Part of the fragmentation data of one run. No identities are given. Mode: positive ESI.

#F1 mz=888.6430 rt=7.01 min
mz         Abund
=====================
323.268    49
341.283    114
342.287    41
494.326    1000
495.327    312
496.331    98
512.337    486
513.339    232
514.345    46

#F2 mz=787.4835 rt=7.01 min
mz         Abund
=====================
341.285    73
342.285    41
494.328    1000
495.324    360
496.330    103
512.335    533
513.334    227
514.344    76
522.798    45
534.315    55

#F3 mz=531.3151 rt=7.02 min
mz         Abund
=====================
149.133    101
177.162    53
323.273    65
341.285    182
494.326    1000
495.328    280
496.342    61
513.297    133
513.799    174
514.303    87
516.304    122
522.300    141
522.806    79
529.314    54

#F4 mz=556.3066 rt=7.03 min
mz         Abund
=====================
269.093    30
401.714    24
512.243    35
512.312    185
513.310    62
537.362    24
556.299    1000

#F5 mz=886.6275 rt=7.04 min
mz         Abund
=====================
341.284    101
342.288    51
494.326    1000
495.330    301
496.332    52
512.338    478
513.339    210

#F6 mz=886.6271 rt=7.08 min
mz         Abund
=====================
492.310    411
493.313    149
494.326    349
495.329    80
510.322    1000
511.325    343
512.334    183
513.336    55

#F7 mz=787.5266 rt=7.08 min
mz         Abund
=====================
413.233    121
414.241    25
419.254    14
431.247    179
432.248    59
433.255    20
449.258    314
450.265    84
451.256    19
600.374    15
600.872    33
601.384    15
785.480    76
787.517    1000

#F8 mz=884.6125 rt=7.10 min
mz         Abund
=====================
492.312    418
493.314    154
494.323    146
510.322    1000
511.324    419
512.331    152

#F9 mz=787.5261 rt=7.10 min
mz         Abund
=====================
80.948     32
413.234    141
419.270    32
426.340    32
431.246    315
432.255    94
449.262    411
450.258    117
492.339    32
609.395    33
638.238    39
785.367    36
785.473    248
787.519    1000

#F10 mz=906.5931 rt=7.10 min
mz         Abund
=====================
532.303    1000
533.308    449
534.319    237

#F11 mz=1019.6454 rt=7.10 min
mz         Abund
=====================
492.310    212
493.307    61
494.323    77
510.321    1000
511.326    324
512.337    80

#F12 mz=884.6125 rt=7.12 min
mz         Abund
=====================
136.038    44
492.313    367
493.310    94
494.326    128
510.321    1000
511.326    239
512.338    66

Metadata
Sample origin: Homo sapiens
MS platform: maXis
Preparation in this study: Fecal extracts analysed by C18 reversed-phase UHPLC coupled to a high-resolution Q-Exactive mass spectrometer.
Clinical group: Crohn's disease
Material: feces
Data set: IBD Severity Part 2 Human Samples
Keywords: Human, IBD, Fecal, Serum
